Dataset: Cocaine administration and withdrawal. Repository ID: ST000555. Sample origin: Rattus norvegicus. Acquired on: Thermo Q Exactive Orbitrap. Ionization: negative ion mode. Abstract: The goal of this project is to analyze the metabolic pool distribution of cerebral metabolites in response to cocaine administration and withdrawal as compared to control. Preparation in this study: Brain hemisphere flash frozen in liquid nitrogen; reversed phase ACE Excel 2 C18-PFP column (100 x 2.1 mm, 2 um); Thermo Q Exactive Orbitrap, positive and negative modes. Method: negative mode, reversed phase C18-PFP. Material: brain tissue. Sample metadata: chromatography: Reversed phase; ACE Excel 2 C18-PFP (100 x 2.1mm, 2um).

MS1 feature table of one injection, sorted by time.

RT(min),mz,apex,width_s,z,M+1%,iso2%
5.47,281.3,9.3e7,2,1,20,2
5.47,562.9,1.7e7,2,1,24,-
5.47,562.1,3.2e6,2,-,-,-
5.47,561.1,4.5e5,2,-,-,-
5.47,326.8,2.3e5,2,-,-,-
5.47,498.3,1.7e5,2,1,28,-
5.47,585.5,1.1e5,2,-,-,-
5.47,613.4,9.4e4,2,1,20,-
5.47,628.1,6.7e4,2,-,-,-
5.47,729.2,5.9e4,2,-,-,-
5.47,459.5,5.8e4,2,-,-,-
5.47,366.0,5.6e4,3,-,-,-
5.47,878.5,5.6e4,2,-,-,-
5.47,875.8,5.5e4,3,-,-,-
5.47,393.6,5.4e4,3,-,-,-
5.47,439.2,3.8e4,2,-,-,-
5.47,778.4,3.7e4,3,-,-,-
5.47,669.2,3.7e4,4,-,-,-
5.47,327.1,1.7e5,3,-,-,-
5.47,565.9,1.7e5,2,1,10,-
5.47,365.1,1.3e5,2,-,-,-
5.47,613.1,1.1e5,3,-,-,-
5.47,379.1,5.7e4,3,-,-,-
5.47,397.2,5.3e4,3,-,-,-
5.47,922.8,5.1e4,3,-,-,-
5.47,726.9,4.9e4,2,-,-,-
5.48,640.3,2.0e5,2,1,23,10
5.48,833.0,1.3e5,3,-,-,-
5.48,612.6,1.0e5,3,-,-,-
5.48,818.4,6.9e4,3,-,-,-
5.49,331.3,2.3e6,2,1,25,5
5.49,667.3,4.2e4,2,-,-,-
5.49,269.3,3.4e6,4,1,17,-
5.50,248.2,1.8e5,2,1,19,-
5.50,831.5,1.8e5,8,-,-,-
5.50,805.7,4.0e4,3,-,-,-
5.51,450.3,2.0e5,2,1,28,7
5.51,319.4,5.4e4,2,1,20,-
5.52,205.1,1.0e6,2,1,16,-
5.52,307.3,6.2e5,2,1,22,4
5.52,271.4,6.4e4,4,-,-,-
5.52,853.5,4.9e4,4,-,-,-
5.53,833.6,2.1e5,6,-,-,-
5.53,877.1,8.6e4,3,1,51,-
5.53,870.2,7.1e4,5,1,64,-
5.53,830.9,4.6e4,4,-,-,-
5.54,357.3,7.6e4,3,1,33,-
5.55,295.3,6.6e5,3,1,22,-
5.56,500.3,1.1e5,2,1,34,12
5.58,318.5,2.2e7,2,1,18,2
5.58,317.7,6.0e6,2,-,-,-
5.58,316.7,6.7e5,2,-,-,-
5.58,637.5,6.4e5,2,1,34,7
5.58,636.7,3.6e5,2,-,-,-
5.58,476.3,2.2e5,2,1,26,7
5.58,635.8,1.5e5,2,-,-,-
5.58,634.9,7.7e4,2,-,-,-
5.58,651.3,5.2e4,4,1,54,-
5.58,351.2,4.8e4,2,1,37,-
5.59,364.2,1.1e5,2,1,26,-
5.59,315.8,6.8e4,2,-,-,-
5.59,601.4,1.2e5,3,-,-,-
5.60,616.1,5.9e4,2,1,60,25
5.60,905.5,4.4e4,6,-,-,-
5.61,283.3,2.9e7,2,1,18,2
5.61,567.0,1.8e6,2,1,26,4
5.61,566.0,2.0e5,4,-,-,-
5.61,329.0,1.0e5,2,1,23,-
5.61,565.4,5.8e4,3,-,-,-
5.61,615.2,5.6e4,3,-,-,-
5.61,381.1,4.4e4,2,1,38,-
5.61,635.5,7.3e4,2,-,-,-
5.62,854.2,2.3e5,15,-,-,-
5.64,868.1,1.4e5,11,1,59,-
5.64,855.3,1.6e5,8,1,32,-
5.64,902.9,4.3e4,6,-,-,-
5.65,309.3,6.1e5,2,1,21,7
5.65,509.6,5.7e4,8,-,-,-
5.66,478.3,1.2e5,2,1,30,7
5.67,363.1,5.1e4,2,-,-,-
5.68,508.5,1.2e5,8,-,-,-
5.69,297.3,1.1e5,2,1,29,-
5.69,452.3,7.8e4,2,1,23,9
5.69,568.0,5.9e4,2,-,-,-
5.69,554.1,4.2e4,3,1,31,14
5.69,832.6,1.0e5,22,-,-,-
5.69,867.5,4.7e4,4,-,-,-
5.70,796.5,6.6e4,7,-,-,-
5.71,817.2,7.2e4,14,-,-,-
5.72,688.5,5.4e4,9,1,57,24
5.73,297.4,1.7e5,2,1,23,-
5.74,478.3,7.6e5,2,1,27,5
5.74,299.3,6.1e4,2,1,18,-
5.74,561.8,4.4e4,2,-,-,-
5.75,618.2,4.3e4,4,1,34,-
5.76,617.9,5.8e4,3,1,25,-
5.76,336.4,3.9e4,3,1,26,8
5.76,604.0,3.7e4,2,1,43,-
5.77,795.8,5.5e4,6,-,-,-
5.78,830.9,5.9e4,7,-,-,-
5.79,594.0,4.4e4,2,1,45,-
5.79,315.2,3.9e4,2,-,-,-
5.79,535.6,3.8e4,5,-,-,-
5.79,406.8,3.8e4,3,-,-,-
5.80,389.3,2.5e5,2,1,28,8
5.80,301.3,1.1e5,2,1,23,-
5.82,834.1,8.9e5,30,1,48,-
5.82,870.2,1.2e5,21,-,-,-
5.82,884.0,7.2e4,20,-,-,-
5.82,459.4,4.4e4,6,1,39,-
5.82,819.6,3.0e5,11,-,-,-
5.82,841.5,4.5e4,8,-,-,-
5.84,820.2,1.4e6,30,1,43,-
5.84,277.3,2.9e5,3,1,21,-
5.84,833.5,2.3e5,5,-,-,-
5.84,365.2,1.0e5,2,1,22,16
5.84,350.9,7.9e4,3,-,-,-
5.84,259.2,7.5e4,2,1,27,8
5.84,394.8,5.9e4,2,-,-,-
5.84,823.3,5.3e4,18,-,-,-
5.85,871.2,6.1e4,20,-,-,-
5.86,885.1,3.7e4,10,-,-,-
5.87,311.3,8.0e5,2,1,24,3
5.90,400.4,4.1e4,3,-,-,-
5.91,253.2,4.6e5,2,1,18,-
5.91,370.8,9.4e4,2,1,23,16
5.91,356.9,5.6e4,4,1,25,-
5.91,517.5,4.2e4,16,-,-,-
5.91,445.4,2.7e5,20,1,37,-
5.91,283.3,2.4e5,4,1,24,-
5.91,822.2,1.7e5,31,-,-,-
5.91,326.9,1.3e5,2,1,17,-
5.91,346.4,1.0e5,42,1,33,-
5.91,403.4,7.1e4,8,-,-,-
5.91,400.9,6.5e4,3,1,30,-
5.91,874.6,4.9e4,21,1,66,-
5.91,282.4,4.3e4,12,-,-,-
5.92,370.4,5.9e4,1,-,-,-
5.93,367.3,4.2e4,4,-,-,-
5.94,345.3,3.4e5,44,-,-,-
5.94,759.6,8.4e4,24,1,56,-
5.94,804.5,3.7e4,14,-,-,-
5.96,833.3,1.8e5,3,-,-,-
5.96,415.2,6.8e4,2,1,21,-
5.96,480.4,8.2e5,2,1,33,8
5.97,559.5,9.4e4,17,1,50,-
5.97,873.6,6.8e4,16,-,-,-
5.97,662.8,3.9e4,8,-,-,-
5.98,903.8,1.3e5,17,-,-,-
5.98,377.1,1.3e5,2,1,31,5
5.98,395.5,1.1e5,5,-,-,-
5.98,673.5,6.3e4,23,1,52,-
5.98,634.9,6.0e4,16,1,46,-
5.98,661.7,4.4e4,9,-,-,-
5.99,303.3,4.5e5,2,1,24,6
5.99,391.2,4.3e5,2,1,25,6
5.99,285.3,4.0e5,2,1,21,6
5.99,420.6,1.4e5,3,1,22,-
5.99,317.2,7.9e4,2,1,28,9
5.99,408.9,7.3e4,2,-,-,-
5.99,535.6,4.8e4,3,1,40,22
5.99,299.3,3.7e4,2,1,20,-
6.00,717.6,6.0e4,15,1,55,-
6.01,794.4,5.5e4,33,-,-,-
6.01,979.3,5.0e4,3,1,23,-
6.03,596.0,9.6e4,2,-,-,-
6.03,582.2,6.4e4,2,1,31,-
6.03,903.3,5.9e4,3,-,-,-
6.03,279.3,6.5e5,2,1,18,-
6.03,352.9,2.0e5,2,1,20,-
6.03,396.6,1.5e5,2,1,22,-
6.03,645.6,3.9e4,26,-,-,-
6.04,352.4,6.7e4,3,-,-,-
6.05,325.3,3.8e4,3,1,37,-
6.06,807.5,8.7e4,4,1,43,11
6.06,904.9,6.5e4,11,-,-,-
6.07,782.2,4.0e4,5,-,-,-
6.08,417.3,8.4e4,2,1,34,10
6.08,841.5,3.9e4,2,-,-,-
6.09,832.6,7.7e4,14,-,-,-
6.09,329.3,3.7e4,2,-,-,-
6.11,742.5,7.5e4,15,1,53,-
6.14,903.8,1.6e5,13,-,-,-
6.14,841.8,4.7e4,13,-,-,-
6.16,561.6,7.8e4,4,1,35,-
6.17,905.0,6.4e4,6,-,-,-
6.17,758.4,4.8e4,5,-,-,-
6.19,409.4,1.5e5,3,1,32,8
6.19,714.5,5.6e4,8,1,46,-
6.20,818.3,4.9e4,13,-,-,-
6.22,842.1,5.6e4,7,-,-,-
6.23,894.2,9.9e4,5,1,65,23
6.23,903.3,5.7e4,4,-,-,-
6.23,830.3,4.6e4,8,-,-,-
6.23,908.1,3.8e4,7,1,72,-
6.23,939.2,3.7e4,4,1,57,26
6.24,843.0,4.9e4,4,1,66,-
6.25,904.2,6.7e4,2,-,-,-
6.25,925.9,5.3e4,5,1,63,17
6.28,400.9,5.2e4,5,1,8,-
